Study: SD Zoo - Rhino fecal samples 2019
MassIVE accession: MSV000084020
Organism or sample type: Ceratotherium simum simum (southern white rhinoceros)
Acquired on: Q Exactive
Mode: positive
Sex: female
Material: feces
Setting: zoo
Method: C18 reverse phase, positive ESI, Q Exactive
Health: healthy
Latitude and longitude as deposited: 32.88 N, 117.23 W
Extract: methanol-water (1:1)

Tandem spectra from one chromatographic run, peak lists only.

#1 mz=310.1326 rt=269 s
(95.0855 606)
(128.0811 373)
(167.9178 333)
(213.0797 784)
(231.0904 539)
(239.0951 1227)
(251.0954 1017)
(257.1064 505)
(269.1059 5224)
(270.1097 522)
(287.1166 9999)
(288.1187 450)
(291.1968 500)
(292.2042 387)
(293.2115 412)
(305.1273 9062)
(306.1306 577)

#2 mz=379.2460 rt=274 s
(100.9888 560)
(119.0091 633)
(134.0638 694)
(140.0249 643)
(163.0759 632)
(361.2840 831)
(379.2479 9999)

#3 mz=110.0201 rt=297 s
(67.0546 475)
(68.9432 134)
(72.9374 366)
(77.9990 1365)
(79.0547 172)
(81.0700 293)
(86.0066 324)
(87.0042 9999)
(88.0046 311)
(90.9479 181)
(96.0093 802)
(97.0091 132)
(100.0243 162)
(105.0037 141)

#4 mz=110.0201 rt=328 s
(67.0547 388)
(67.9353 125)
(68.9431 134)
(72.9374 446)
(77.9990 1373)
(79.0546 113)
(81.0701 202)
(86.0065 273)
(87.0042 9999)
(88.0045 285)
(90.9479 276)
(96.0093 1004)
(97.0096 162)
(105.0032 112)

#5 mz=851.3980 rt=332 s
(76.9980 643)
(142.9335 633)
(322.2448 1077)
(400.2981 837)
(402.7967 920)
(437.1935 9999)
(438.1968 1030)
(596.7520 1130)

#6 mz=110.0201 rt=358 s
(67.0546 254)
(72.9375 313)
(77.9990 1520)
(81.0700 156)
(86.0066 255)
(87.0042 9999)
(88.0043 376)
(90.9479 213)
(96.0094 731)
(97.0096 208)
(105.0034 126)

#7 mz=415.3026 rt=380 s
(64.9776 359)
(100.9819 285)
(115.0366 3427)
(119.0858 673)
(150.9599 278)
(213.8230 269)
(262.2840 301)
(354.8302 310)
(415.3029 9999)

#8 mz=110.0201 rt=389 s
(67.0546 284)
(67.9352 131)
(72.9374 501)
(74.9980 119)
(77.9990 1824)
(79.0545 138)
(81.0700 170)
(86.0066 308)
(87.0042 9999)
(88.0043 428)
(90.9477 272)
(93.0444 112)
(96.0094 782)
(97.0097 237)
(105.0034 134)

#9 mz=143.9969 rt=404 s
(56.9653 1130)
(60.9582 226)
(62.9295 307)
(70.0130 2236)
(79.0181 9999)
(84.9599 5820)
(88.0233 4287)
(97.0080 333)
(102.9707 557)
(103.9550 269)
(116.9708 270)
(120.9648 519)
(121.9664 3156)
(122.0193 4440)
(134.0121 359)

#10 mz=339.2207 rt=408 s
(91.8673 665)
(141.8936 582)
(197.9291 662)
(241.7497 654)
(241.7728 731)
(321.2097 4423)
(322.2129 1040)
(339.2213 9999)

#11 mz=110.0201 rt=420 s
(55.0547 127)
(67.0547 737)
(67.9352 108)
(68.0499 133)
(68.9431 132)
(69.0703 217)
(71.9407 124)
(72.9375 366)
(74.9982 199)
(77.9990 1533)
(79.0543 101)
(81.0701 363)
(86.0067 384)
(87.0042 9999)
(88.0044 464)
(90.9480 334)
(93.0450 117)
(96.0095 828)
(97.0098 257)

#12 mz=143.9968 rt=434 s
(56.9653 822)
(62.9296 624)
(64.9512 195)
(70.0130 1726)
(79.0181 9999)
(84.9599 4633)
(88.0233 5292)
(88.8678 206)
(91.8650 230)
(97.0286 377)
(101.9498 305)
(102.9704 887)
(103.9557 499)
(116.9721 395)
(120.9653 426)
(120.9802 210)
(121.9663 3374)
(122.0193 1750)

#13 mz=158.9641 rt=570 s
(90.9768 9999)

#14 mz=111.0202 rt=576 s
(63.0330 2606)
(69.0451 9999)
(70.0404 7899)
(70.0655 4555)
(83.0607 6715)
(84.0561 6005)
(87.0043 5388)
(88.0049 3383)
(91.0404 2991)
(93.0453 5313)
(93.0700 4992)
